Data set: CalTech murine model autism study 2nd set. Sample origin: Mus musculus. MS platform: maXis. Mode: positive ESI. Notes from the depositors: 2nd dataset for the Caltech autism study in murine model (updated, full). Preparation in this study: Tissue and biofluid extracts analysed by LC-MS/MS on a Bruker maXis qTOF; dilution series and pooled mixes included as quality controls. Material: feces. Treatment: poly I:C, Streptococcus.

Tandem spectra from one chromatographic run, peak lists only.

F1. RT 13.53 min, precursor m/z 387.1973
[387.198, 100]
[385.371, 3]
[385.310, 6]
[385.257, 47]
[385.132, 4]
[380.975, 4]
[346.721, 4]
[342.194, 3]
[341.195, 11]
[339.333, 3]
[323.965, 4]
[315.889, 4]
[283.983, 4]
[246.085, 4]
[231.002, 8]
[220.121, 6]
[218.076, 4]
[216.925, 6]
[203.024, 5]
[157.030, 5]
[120.087, 7]

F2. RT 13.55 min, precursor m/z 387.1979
[387.196, 100]
[385.286, 43]
[385.258, 31]
[385.199, 8]
[385.053, 8]
[376.033, 7]
[342.761, 13]
[341.192, 22]
[341.164, 11]
[313.139, 7]
[255.118, 8]
[228.102, 8]
[173.064, 11]
[164.998, 13]
[142.980, 7]
[90.974, 15]
[80.949, 10]

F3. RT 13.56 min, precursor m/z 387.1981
[387.200, 100]
[385.291, 19]
[385.250, 28]
[385.206, 4]
[385.079, 6]
[376.820, 3]
[355.277, 8]
[344.138, 4]
[342.203, 4]
[341.200, 6]
[330.303, 4]
[311.209, 4]
[284.167, 4]
[283.150, 10]
[270.226, 5]
[245.133, 4]
[134.998, 6]
[121.101, 5]

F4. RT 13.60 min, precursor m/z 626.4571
[626.459, 49]
[624.496, 9]
[624.058, 7]
[623.376, 7]
[560.507, 9]
[549.538, 9]
[406.427, 7]
[383.328, 13]
[366.206, 7]
[353.252, 10]
[218.151, 16]
[217.145, 21]
[216.137, 100]
[203.124, 7]
[202.122, 26]
[201.114, 38]
[188.938, 8]
[173.084, 10]
[156.942, 7]
[151.078, 21]
[123.119, 9]
[107.971, 7]

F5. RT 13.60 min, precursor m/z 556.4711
[556.469, 100]
[554.832, 4]
[554.478, 5]
[554.426, 8]
[554.385, 5]
[553.850, 11]
[553.343, 23]
[539.463, 6]
[538.477, 13]
[515.326, 4]
[510.481, 3]
[458.197, 3]
[415.231, 3]
[404.294, 3]
[343.311, 4]
[264.270, 3]
[203.134, 5]
[203.022, 3]
[192.140, 3]
[180.075, 3]
[109.099, 5]
[85.027, 3]

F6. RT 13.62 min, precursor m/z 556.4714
[556.474, 100]
[554.542, 5]
[554.462, 4]
[554.423, 8]
[554.362, 6]
[553.853, 9]
[553.487, 4]
[553.386, 5]
[553.345, 8]
[539.466, 6]
[539.005, 5]
[538.472, 18]
[535.365, 4]
[515.809, 5]
[491.073, 5]
[260.948, 5]
[225.167, 4]
[215.162, 5]
[157.116, 4]
[153.120, 4]
[142.935, 5]
[82.075, 4]

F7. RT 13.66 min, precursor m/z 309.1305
[309.130, 100]
[307.164, 14]
[307.097, 6]
[306.900, 5]
[306.680, 3]
[226.141, 6]
[190.896, 7]
[128.073, 9]

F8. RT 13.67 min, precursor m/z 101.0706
[101.071, 100]
[100.075, 11]

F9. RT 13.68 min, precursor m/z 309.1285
[309.128, 100]
[269.306, 7]
[257.191, 9]
[195.059, 8]
[184.891, 10]
[140.066, 7]
[133.075, 7]
[123.117, 11]

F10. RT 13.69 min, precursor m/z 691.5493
[691.548, 100]
[689.632, 2]
[689.517, 3]
[689.442, 4]
[689.401, 2]
[688.952, 2]
[688.551, 4]
[688.449, 2]
[621.529, 2]
[552.269, 2]
[549.487, 1]
[531.021, 2]
[473.244, 1]
[356.832, 1]
[353.264, 3]
[285.236, 1]
[282.273, 2]
[262.258, 2]
[258.162, 2]
[215.136, 2]
[115.075, 1]
[87.047, 2]

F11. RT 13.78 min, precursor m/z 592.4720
[592.474, 100]
[590.470, 28]
[590.369, 2]
[589.552, 2]
[589.370, 3]
[578.443, 7]
[577.446, 25]
[577.381, 3]
[576.440, 58]
[576.349, 2]
[549.426, 3]
[548.410, 9]
[532.418, 3]
[217.145, 3]
[216.137, 4]
[203.126, 2]
[202.122, 8]
[188.107, 4]

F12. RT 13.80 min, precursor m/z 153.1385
[153.140, 100]
[133.954, 9]
[133.927, 9]
[112.053, 8]
[86.098, 6]

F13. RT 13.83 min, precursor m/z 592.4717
[592.472, 100]
[590.538, 2]
[590.454, 4]
[590.411, 2]
[589.537, 2]
[589.406, 3]
[589.358, 5]
[578.443, 5]
[577.446, 17]
[576.507, 3]
[576.446, 59]
[549.426, 3]
[548.411, 3]
[532.393, 2]
[218.152, 2]
[217.146, 3]
[203.126, 3]
[202.125, 7]
[188.106, 6]
[154.835, 2]

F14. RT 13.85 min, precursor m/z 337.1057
[337.103, 100]
[335.208, 25]
[335.138, 17]
[335.100, 9]
[319.155, 10]
[318.978, 6]
[279.014, 11]
[275.180, 10]
[272.052, 11]
[235.125, 9]
[179.099, 16]
[169.985, 9]
[152.113, 8]
[140.052, 9]
[136.040, 8]
[125.059, 12]

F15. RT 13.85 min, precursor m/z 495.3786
[495.380, 100]
[493.447, 3]
[493.232, 6]
[480.360, 3]
[479.340, 4]
[476.209, 3]
[475.399, 8]
[459.809, 3]
[403.075, 3]
[396.989, 4]
[337.806, 5]
[334.956, 4]
[296.826, 3]
[280.167, 3]
[267.037, 3]
[208.110, 4]
[205.000, 4]
[191.068, 3]
[190.865, 4]
[167.100, 4]
[137.095, 5]
[104.989, 4]

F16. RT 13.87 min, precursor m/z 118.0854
[118.086, 100]
[102.057, 5]
[101.059, 4]
[98.952, 6]
[76.935, 6]

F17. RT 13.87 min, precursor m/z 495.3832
[495.385, 100]
[493.275, 8]
[493.226, 11]
[492.917, 3]
[492.521, 5]
[475.409, 5]
[467.406, 3]
[455.152, 4]
[453.342, 5]
[453.079, 3]
[369.172, 4]
[333.018, 4]
[315.176, 3]
[230.140, 3]
[229.038, 3]
[226.049, 3]
[215.146, 3]
[195.004, 3]
[187.029, 5]
[158.965, 3]
[137.134, 5]
[118.085, 3]

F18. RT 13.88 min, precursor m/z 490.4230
[488.354, 12]
[487.365, 18]
[487.295, 9]
[474.404, 26]
[473.401, 100]
[473.360, 12]
[453.380, 9]
[431.389, 25]
[315.279, 9]
[285.049, 8]
[268.980, 11]
[268.130, 9]
[266.242, 9]
[207.101, 64]
[205.090, 11]
[195.103, 12]
[187.039, 17]
[165.088, 27]
[149.102, 10]
[133.104, 13]
[123.119, 10]
[105.073, 8]

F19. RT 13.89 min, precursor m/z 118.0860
[118.085, 100]
[118.061, 9]
[117.982, 5]
[117.959, 18]
[116.971, 16]

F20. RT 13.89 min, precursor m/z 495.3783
[495.380, 100]
[493.548, 8]
[493.419, 8]
[493.251, 7]
[476.407, 4]
[454.348, 5]
[449.335, 4]
[447.240, 4]
[429.357, 5]
[417.221, 4]
[364.178, 4]
[336.368, 4]
[304.787, 4]
[228.248, 5]
[214.186, 4]
[208.109, 5]
[189.007, 4]
[187.037, 14]
[158.033, 4]
[157.126, 4]
[111.123, 4]
[95.014, 4]

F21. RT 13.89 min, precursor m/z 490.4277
[490.429, 15]
[488.378, 8]
[488.365, 7]
[488.291, 8]
[487.324, 6]
[475.315, 6]
[474.396, 37]
[473.397, 100]
[415.255, 7]
[254.790, 9]
[252.241, 7]
[207.102, 51]
[193.085, 7]
[166.077, 8]
[165.091, 57]
[145.101, 6]
[141.159, 6]
[140.146, 7]
[135.969, 9]
[110.104, 8]
[97.099, 13]
[90.977, 7]

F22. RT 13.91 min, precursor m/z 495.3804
[495.383, 100]
[493.562, 6]
[493.510, 7]
[493.332, 11]
[493.227, 12]
[475.397, 6]
[454.218, 8]
[453.328, 9]
[416.966, 5]
[415.388, 6]
[413.171, 7]
[395.232, 5]
[383.026, 5]
[331.189, 5]
[185.037, 6]
[181.048, 5]
[169.054, 5]
[166.092, 6]
[145.087, 5]
[126.132, 6]
[97.104, 8]
[87.033, 5]

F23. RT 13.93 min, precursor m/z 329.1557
[329.157, 100]
[313.242, 6]
[290.152, 6]
[286.983, 5]
[286.899, 4]
[285.920, 5]
[284.889, 5]
[283.157, 6]
[282.073, 6]
[272.121, 7]
[266.861, 3]
[253.906, 4]
[247.876, 5]
[235.890, 12]
[203.108, 10]
[198.117, 8]
[195.859, 6]
[158.957, 6]
[138.068, 5]
[115.962, 12]

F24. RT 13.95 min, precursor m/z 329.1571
[329.159, 100]
[327.379, 4]
[327.299, 9]
[327.274, 9]
[327.215, 7]
[327.063, 11]
[309.205, 9]
[307.210, 8]
[288.221, 8]
[284.154, 12]
[283.158, 35]
[279.911, 5]
[263.891, 17]
[253.910, 11]
[252.916, 6]
[217.884, 9]
[217.851, 5]
[190.970, 7]
[158.965, 7]
[135.001, 10]
[124.084, 6]
[90.978, 14]

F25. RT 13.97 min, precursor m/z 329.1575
[329.158, 100]
[327.246, 7]
[327.212, 6]
[287.317, 6]
[281.893, 10]
[279.227, 8]
[264.902, 13]
[263.884, 8]
[260.953, 7]
[255.905, 6]
[236.886, 7]
[234.895, 5]
[217.864, 6]
[215.026, 7]
[210.879, 9]
[197.106, 10]
[190.903, 9]
[157.967, 8]
[151.940, 6]
[117.961, 7]
[95.016, 7]
[90.981, 10]

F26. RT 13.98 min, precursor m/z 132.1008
[132.101, 100]
[121.968, 27]
[120.025, 11]
[110.015, 10]
[107.011, 8]
[106.017, 12]
[101.011, 10]
[100.014, 9]
[93.948, 9]
[86.098, 48]

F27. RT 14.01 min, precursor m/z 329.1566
[329.159, 100]
[327.211, 9]
[327.146, 10]
[288.157, 7]
[286.894, 6]
[283.150, 23]
[282.910, 6]
[282.847, 6]
[281.894, 6]
[263.894, 14]
[262.891, 6]
[259.082, 9]
[254.906, 22]
[253.907, 12]
[240.238, 6]
[163.001, 11]
[158.965, 13]
[149.058, 10]
[135.006, 12]
[115.963, 7]
[95.090, 9]
[90.977, 7]

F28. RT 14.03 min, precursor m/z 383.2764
[383.277, 100]
[381.379, 10]
[381.264, 19]
[381.190, 9]
[380.049, 9]
[376.170, 13]
[359.184, 9]
[341.196, 19]
[338.347, 19]
[323.157, 8]
[321.097, 7]
[297.967, 5]
[269.098, 7]
[255.207, 8]
[249.144, 11]
[216.930, 9]
[204.069, 10]
[203.130, 22]
[179.001, 12]
[87.046, 12]

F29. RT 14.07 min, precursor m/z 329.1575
[329.158, 100]
[327.170, 5]
[315.111, 5]
[286.896, 8]
[286.313, 11]
[283.153, 4]
[281.898, 5]
[280.900, 7]
[265.883, 8]
[263.238, 5]
[262.837, 6]
[235.897, 11]
[230.878, 6]
[222.864, 7]
[217.887, 8]
[212.872, 4]
[158.965, 9]
[135.966, 7]
[90.974, 7]
[86.105, 8]

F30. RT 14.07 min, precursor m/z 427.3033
[427.302, 100]
[425.494, 14]
[425.213, 5]
[425.122, 8]
[424.438, 10]
[421.513, 7]
[417.740, 6]
[385.381, 7]
[339.194, 7]
[335.276, 5]
[295.106, 6]
[277.761, 6]
[221.117, 5]
[216.835, 5]
[191.104, 11]
[176.066, 5]
[167.033, 8]
[165.092, 11]
[163.115, 5]
[149.095, 5]
[137.136, 5]
[90.978, 6]

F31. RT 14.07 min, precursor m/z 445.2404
[445.237, 100]
[443.329, 24]
[443.295, 13]
[443.237, 5]
[411.825, 7]
[400.239, 5]
[399.227, 5]
[392.782, 5]
[353.149, 5]
[346.357, 5]
[341.189, 4]
[317.897, 4]
[277.070, 5]
[255.079, 5]
[255.048, 5]
[246.237, 6]
[230.095, 5]
[211.083, 4]
[189.062, 6]
[140.080, 5]
[136.114, 6]
[97.100, 5]

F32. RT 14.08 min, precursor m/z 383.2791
[381.302, 29]
[381.234, 28]
[381.184, 36]
[367.231, 39]
[359.183, 43]
[341.194, 48]
[341.124, 29]
[338.353, 59]
[333.771, 25]
[313.203, 42]
[287.117, 32]
[278.240, 39]
[268.231, 30]
[267.004, 29]
[264.957, 42]
[262.322, 100]
[252.880, 35]
[247.027, 28]
[216.926, 38]
[132.998, 51]
[101.072, 41]
[80.947, 49]

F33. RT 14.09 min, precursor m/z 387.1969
[387.199, 100]
[385.259, 23]
[385.127, 7]
[362.121, 3]
[350.122, 2]
[341.195, 16]
[340.344, 3]
[339.341, 3]
[327.156, 4]
[317.204, 3]
[305.150, 2]
[283.154, 3]
[193.118, 2]
[187.027, 3]
[82.945, 2]
[80.941, 3]

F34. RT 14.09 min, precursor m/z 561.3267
[561.325, 100]
[559.515, 57]
[559.380, 75]
[559.328, 6]
[558.646, 5]
[558.454, 8]
[557.982, 5]
[548.401, 4]
[545.493, 6]
[516.301, 6]
[515.319, 8]
[469.273, 4]
[458.284, 7]
[457.272, 6]
[399.219, 5]
[393.110, 6]
[310.308, 4]
[299.249, 6]
[282.273, 7]
[267.164, 5]
[229.190, 4]
[188.108, 5]

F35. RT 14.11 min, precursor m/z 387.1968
[387.195, 100]
[385.323, 12]
[385.253, 37]
[349.006, 4]
[343.216, 3]
[341.192, 14]
[339.345, 3]
[323.117, 5]
[312.322, 3]
[300.911, 5]
[272.971, 4]
[254.149, 2]
[220.105, 7]
[207.212, 3]
[205.199, 2]
[193.122, 4]
[184.889, 3]
[159.011, 3]
[137.060, 5]
[100.075, 3]
[95.088, 4]
[80.949, 4]

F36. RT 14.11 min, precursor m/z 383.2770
[383.277, 100]
[381.224, 4]
[381.195, 4]
[373.769, 7]
[341.176, 3]
[338.340, 7]
[337.187, 5]
[318.828, 5]
[315.171, 5]
[283.153, 9]
[242.848, 4]
[226.960, 4]
[216.980, 6]
[181.118, 4]
[153.978, 5]
[149.093, 6]
[139.069, 3]

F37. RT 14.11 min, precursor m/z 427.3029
[427.302, 100]
[425.285, 8]
[425.219, 2]
[419.889, 4]
[402.977, 5]
[395.232, 3]
[356.228, 6]
[343.035, 4]
[287.090, 3]
[284.122, 3]
[261.041, 3]
[233.010, 3]
[207.099, 4]
[200.997, 3]
[187.111, 2]
[175.114, 3]
[172.128, 4]
[165.096, 4]
[137.069, 4]
[131.087, 4]
[107.086, 4]
[80.947, 5]

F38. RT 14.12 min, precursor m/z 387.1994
[387.198, 100]
[385.256, 23]
[385.147, 4]
[344.147, 4]
[341.200, 13]
[341.162, 4]
[338.337, 3]
[318.942, 4]
[264.934, 7]
[254.143, 5]
[158.999, 3]
[155.068, 4]
[80.946, 4]

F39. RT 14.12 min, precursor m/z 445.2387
[445.240, 100]
[443.299, 17]
[443.228, 8]
[400.232, 4]
[399.230, 11]
[399.037, 4]
[384.347, 6]
[380.929, 5]
[357.163, 5]
[321.236, 4]
[312.030, 5]
[289.116, 4]
[278.862, 4]
[270.109, 4]
[265.010, 5]
[208.891, 5]
[206.896, 7]
[194.159, 5]
[175.129, 4]
[174.088, 5]
[158.931, 5]
[101.071, 5]

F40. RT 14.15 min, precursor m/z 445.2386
[445.241, 100]
[443.331, 22]
[443.282, 5]
[443.179, 5]
[429.215, 4]
[422.001, 5]
[418.379, 5]
[399.234, 7]
[383.259, 6]
[357.184, 6]
[220.139, 6]
[216.931, 6]
[216.910, 4]
[215.142, 4]
[205.064, 5]
[205.042, 4]
[193.118, 6]
[184.054, 4]
[132.992, 5]
[123.123, 7]
[122.102, 4]
[101.059, 8]

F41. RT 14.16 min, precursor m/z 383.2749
[383.275, 100]
[381.249, 30]
[381.175, 12]
[366.956, 8]
[341.196, 12]
[341.175, 6]
[338.327, 8]
[335.141, 8]
[317.316, 9]
[310.230, 12]
[289.923, 13]
[281.076, 7]
[271.965, 10]
[259.115, 9]
[257.193, 5]
[233.035, 9]
[207.101, 7]
[178.990, 7]
[134.021, 9]

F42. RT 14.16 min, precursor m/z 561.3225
[561.330, 93]
[559.518, 100]
[559.376, 94]
[559.314, 8]
[548.416, 4]
[540.321, 3]
[524.807, 4]
[519.029, 4]
[516.309, 4]
[515.315, 9]
[515.087, 4]
[490.194, 4]
[419.446, 7]
[327.294, 3]
[310.320, 5]
[309.331, 4]
[299.101, 4]
[282.286, 5]
[281.312, 4]
[255.061, 5]
[158.964, 6]
[121.098, 5]

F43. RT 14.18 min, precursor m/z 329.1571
[329.156, 100]
[327.155, 5]
[301.188, 4]
[289.708, 5]
[287.116, 10]
[266.259, 3]
[263.897, 12]
[254.906, 4]
[247.873, 6]
[241.110, 6]
[234.869, 4]
[231.886, 6]
[227.844, 9]
[221.873, 4]
[205.038, 5]
[196.899, 4]
[187.228, 5]
[163.205, 4]
[135.966, 6]
[90.975, 10]

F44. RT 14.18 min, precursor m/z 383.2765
[383.279, 100]
[381.220, 7]
[381.174, 12]
[381.133, 9]
[377.955, 7]
[365.219, 6]
[354.951, 7]
[348.013, 7]
[341.830, 8]
[341.188, 5]
[340.967, 14]
[340.199, 8]
[323.019, 14]
[289.286, 7]
[135.117, 14]
[87.044, 7]
[87.027, 11]
[80.950, 6]

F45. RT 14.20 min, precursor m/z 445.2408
[445.241, 100]
[443.335, 14]
[443.285, 13]
[443.207, 6]
[442.324, 6]
[426.239, 10]
[412.099, 8]
[401.232, 6]
[399.246, 10]
[395.654, 7]
[393.859, 6]
[371.226, 5]
[342.207, 6]
[293.871, 5]
[284.158, 5]
[263.014, 5]
[245.118, 6]
[218.912, 9]
[164.920, 7]
[162.054, 9]
[90.982, 7]
[89.062, 6]

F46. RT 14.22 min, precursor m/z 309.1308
[309.130, 100]
[307.189, 11]
[307.118, 9]
[270.285, 5]
[268.270, 3]
[223.114, 6]
[168.937, 6]
[151.153, 5]
[151.104, 7]
[80.950, 4]

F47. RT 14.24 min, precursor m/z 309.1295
[309.133, 100]
[307.205, 9]
[270.275, 14]
[269.287, 6]
[255.128, 7]
[242.851, 6]
[222.218, 6]
[165.164, 7]
[140.975, 6]
[134.129, 5]
[101.059, 11]

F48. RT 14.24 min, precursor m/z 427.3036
[427.303, 100]
[425.309, 4]
[425.209, 5]
[425.131, 3]
[407.330, 3]
[389.138, 4]
[386.971, 4]
[374.271, 5]
[309.202, 3]
[302.885, 2]
[300.869, 2]
[256.878, 4]
[242.839, 3]
[233.067, 3]
[221.161, 4]
[191.139, 4]
[189.129, 3]
[165.089, 6]
[157.014, 3]
[90.969, 5]
[83.086, 5]
[80.949, 4]

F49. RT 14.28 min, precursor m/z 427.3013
[427.301, 100]
[425.316, 8]
[425.233, 7]
[425.176, 8]
[425.141, 9]
[401.981, 6]
[387.714, 6]
[385.249, 6]
[229.950, 6]
[226.823, 5]
[219.138, 4]
[205.118, 6]
[166.093, 7]
[165.093, 8]
[163.074, 8]
[162.141, 6]
[150.097, 7]
[149.093, 4]
[115.035, 7]
[109.097, 6]
[90.980, 7]
[85.098, 8]

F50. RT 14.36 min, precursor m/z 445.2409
[445.242, 100]
[443.329, 18]
[442.018, 5]
[427.353, 4]
[427.101, 6]
[419.097, 4]
[402.023, 4]
[401.213, 5]
[399.231, 8]
[390.709, 7]
[389.706, 11]
[354.420, 4]
[353.675, 5]
[327.251, 5]
[282.093, 4]
[244.035, 4]
[203.142, 5]
[192.900, 4]
[187.035, 4]
[177.071, 5]
[127.039, 5]
[119.955, 5]

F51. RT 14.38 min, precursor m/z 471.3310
[471.325, 100]
[469.445, 5]
[468.437, 10]
[461.666, 2]
[428.972, 4]
[418.804, 5]
[414.064, 4]
[379.274, 3]
[377.075, 3]
[369.153, 5]
[300.800, 3]
[294.210, 4]
[269.157, 3]
[268.818, 4]
[232.892, 3]
[200.950, 3]
[189.018, 4]
[184.981, 4]
[172.979, 4]
[167.064, 4]
[158.966, 4]
[107.088, 6]

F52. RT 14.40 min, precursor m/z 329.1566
[329.157, 100]
[327.383, 11]
[327.300, 7]
[327.223, 6]
[327.180, 16]
[326.948, 5]
[304.906, 8]
[286.987, 4]
[286.307, 8]
[283.159, 5]
[282.696, 7]
[266.889, 7]
[254.139, 5]
[244.001, 7]
[242.868, 10]
[228.176, 6]
[202.156, 6]
[192.235, 6]
[169.126, 9]
[168.046, 7]
[158.968, 8]
[90.974, 10]

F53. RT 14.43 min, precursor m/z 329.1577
[329.158, 100]
[327.253, 3]
[312.318, 5]
[311.302, 4]
[286.990, 10]
[283.153, 8]
[282.278, 4]
[263.877, 9]
[262.949, 7]
[261.900, 5]
[255.257, 4]
[247.033, 8]
[240.259, 5]
[239.232, 5]
[205.883, 5]
[202.109, 3]
[197.080, 5]
[190.968, 6]
[162.907, 8]
[158.964, 14]
[135.002, 9]
[118.970, 5]

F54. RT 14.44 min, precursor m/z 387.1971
[387.198, 100]
[385.329, 7]
[385.291, 17]
[385.251, 34]
[385.108, 5]
[364.762, 8]
[341.190, 17]
[321.132, 3]
[319.116, 5]
[297.159, 4]
[289.913, 3]
[283.151, 13]
[218.918, 3]
[216.904, 4]
[184.983, 5]
[182.894, 6]
[135.003, 7]
[108.094, 10]
[82.944, 5]

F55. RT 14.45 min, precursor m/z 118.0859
[118.088, 100]
[101.079, 7]
[94.942, 11]
[76.934, 18]

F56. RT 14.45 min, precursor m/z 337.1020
[337.106, 100]
[335.233, 7]
[335.184, 9]
[319.149, 9]
[317.207, 7]
[295.314, 9]
[271.119, 6]
[254.826, 12]
[242.845, 6]
[228.085, 8]
[200.196, 6]
[137.022, 9]
[92.867, 14]
[80.947, 11]

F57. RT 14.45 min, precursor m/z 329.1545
[327.375, 36]
[327.248, 40]
[327.213, 51]
[327.180, 51]
[312.973, 43]
[309.128, 47]
[307.958, 30]
[298.137, 66]
[286.895, 40]
[283.156, 38]
[281.965, 68]
[281.901, 49]
[280.910, 91]
[274.108, 74]
[264.895, 47]
[237.896, 49]
[235.895, 55]
[220.161, 40]
[197.075, 55]
[190.894, 40]
[160.030, 43]
[90.976, 100]

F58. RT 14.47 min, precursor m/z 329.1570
[329.156, 100]
[286.980, 6]
[286.304, 9]
[283.156, 10]
[275.006, 6]
[265.884, 6]
[263.878, 5]
[263.136, 16]
[212.880, 7]
[203.064, 6]
[163.133, 6]
[158.961, 6]
[158.025, 14]
[81.068, 9]
[80.948, 8]

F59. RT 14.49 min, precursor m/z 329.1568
[329.156, 100]
[327.398, 10]
[327.188, 4]
[320.181, 7]
[314.184, 4]
[313.248, 5]
[290.135, 6]
[289.852, 6]
[286.901, 9]
[271.092, 6]
[263.889, 11]
[259.133, 4]
[257.130, 4]
[253.902, 6]
[239.239, 4]
[235.897, 6]
[230.886, 5]
[219.898, 4]
[216.126, 7]
[158.961, 6]
[140.980, 5]
[90.978, 13]

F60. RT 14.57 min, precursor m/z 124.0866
[124.087, 100]
[84.079, 2]

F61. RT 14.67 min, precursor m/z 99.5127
[98.007, 12]
[97.088, 4]
[97.009, 100]
[96.981, 4]
[96.927, 3]
[89.007, 7]
[88.096, 4]
[88.005, 33]
[79.994, 3]
[75.946, 4]

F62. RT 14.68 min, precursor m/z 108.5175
[106.014, 32]
[98.955, 5]
[98.014, 100]
[97.949, 16]
[97.010, 26]
[96.009, 35]
[95.033, 8]
[89.952, 4]
[89.011, 10]
[88.095, 3]
[88.005, 7]
[87.007, 54]

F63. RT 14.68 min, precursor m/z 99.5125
[98.006, 15]
[97.010, 100]
[96.010, 10]
[91.013, 4]
[89.001, 8]
[88.005, 47]
[78.999, 3]
